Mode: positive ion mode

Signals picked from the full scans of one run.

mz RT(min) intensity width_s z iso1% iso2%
158.000 8.11 1.8e1 6 - - -
112.963 8.11 1.3e1 3 - - -
130.008 8.11 1.3e1 4 - - -
111.516 8.11 1.2e1 5 - - -
102.026 8.12 1.3e1 4 - - -
117.934 8.12 8.1e0 6 - - -
109.020 8.12 3.0e0 6 - - -
143.960 8.13 1.6e1 5 - - -
156.968 8.13 1.6e1 6 - - -
137.963 8.13 5.1e0 4 - - -
101.963 8.13 2.0e0 4 - - -
114.970 8.13 1.6e1 3 - - -
139.958 8.13 6.7e0 8 - - -
286.879 8.13 4.1e0 4 - - -
153.956 8.14 5.1e0 4 - - -
100.512 8.16 2.1e1 6 - - -
171.995 8.18 1.5e1 9 - - -
102.088 8.18 4.8e0 6 - - -
167.992 8.18 3.0e0 3 - - -
147.979 8.19 5.1e0 5 - - -
117.956 8.19 1.1e1 6 - - -
100.014 8.19 7.1e0 3 - - -
102.096 8.19 6.1e0 7 - - -
110.521 8.19 4.1e0 3 - - -
262.874 8.19 4.1e0 5 - - -
167.992 8.19 3.0e0 3 - - -
112.960 8.20 1.9e1 4 - - -
151.954 8.23 4.1e0 3 - - -
171.998 8.24 1.6e1 3 - - -
117.960 8.24 9.2e0 8 - - -
102.080 8.24 3.0e0 4 - - -
282.907 8.24 3.0e0 5 - - -
113.015 8.24 9.0e0 4 - - -
129.956 8.24 8.1e0 5 - - -
115.967 8.26 2.1e1 13 - - -
185.980 8.27 8.0e0 6 - - -
125.964 8.27 5.7e0 4 - - -
165.986 8.28 7.1e0 3 - - -
101.972 8.28 3.0e0 5 - - -
100.955 8.28 2.0e0 4 - - -
157.999 8.29 1.3e1 4 - - -
100.508 8.30 2.3e1 7 - - -
111.982 8.30 2.4e1 12 - - -
149.956 8.30 1.0e1 5 - - -
485.285 8.30 8.1e0 4 - - -
184.981 8.32 1.2e1 5 - - -
159.968 8.33 1.3e1 5 - - -
110.017 8.34 3.3e1 12 - - -
102.029 8.34 5.1e0 3 - - -
112.519 8.35 8.1e0 4 - - -
547.299 8.35 6.1e0 6 - - -
103.958 8.35 3.0e0 4 - - -
169.985 8.35 1.8e1 6 - - -
101.505 8.35 5.1e0 4 - - -
547.330 8.35 4.6e0 5 - - -
100.507 8.37 1.8e1 10 - - -
113.014 8.38 1.1e1 7 - - -
273.167 8.38 4.1e0 4 - - -
100.011 8.39 1.0e1 5 - - -
182.973 8.40 1.6e1 6 - - -
131.972 8.40 3.0e0 3 - - -
208.942 8.41 1.1e1 4 - - -
141.000 8.41 7.1e0 4 - - -
126.958 8.41 6.1e0 5 - - -
143.958 8.42 1.5e1 8 - - -
149.954 8.42 4.7e0 7 - - -
115.963 8.43 1.6e1 4 - - -
637.237 8.43 5.1e0 4 - - -
156.965 8.44 9.1e0 7 - - -
117.959 8.44 8.9e0 5 - - -
139.026 8.44 2.0e0 5 - - -
204.975 8.45 4.1e0 4 - - -
148.469 8.46 2.0e0 5 - - -
111.523 8.47 1.6e1 7 - - -
102.513 8.47 4.6e0 3 - - -
169.981 8.48 1.9e1 5 - - -
158.003 8.48 1.5e1 5 - - -
100.015 8.48 6.1e0 4 - - -
100.963 8.48 3.0e0 3 - - -
111.519 8.49 1.4e1 10 - - -
199.994 8.49 7.1e0 3 - - -
178.987 8.49 3.0e0 4 - - -
165.982 8.50 7.1e0 5 - - -
147.967 8.51 3.0e0 5 - - -
111.984 8.52 2.5e1 9 - - -
171.145 8.52 5.1e0 3 - - -
103.959 8.52 3.0e0 3 - - -
176.966 8.52 4.1e0 3 - - -
142.971 8.53 9.6e0 5 - - -
144.981 8.53 9.1e0 4 - - -
112.518 8.54 1.2e1 10 - - -
504.213 8.54 2.0e0 3 - - -
259.899 8.55 8.1e0 5 - - -
636.233 8.55 6.1e0 3 - - -
140.960 8.55 4.1e0 5 - - -
239.895 8.55 3.0e0 4 - - -
153.985 8.56 9.1e0 8 - - -
112.961 8.57 1.6e1 8 - - -
282.906 8.57 9.1e0 5 - - -
137.991 8.57 6.1e0 5 - - -
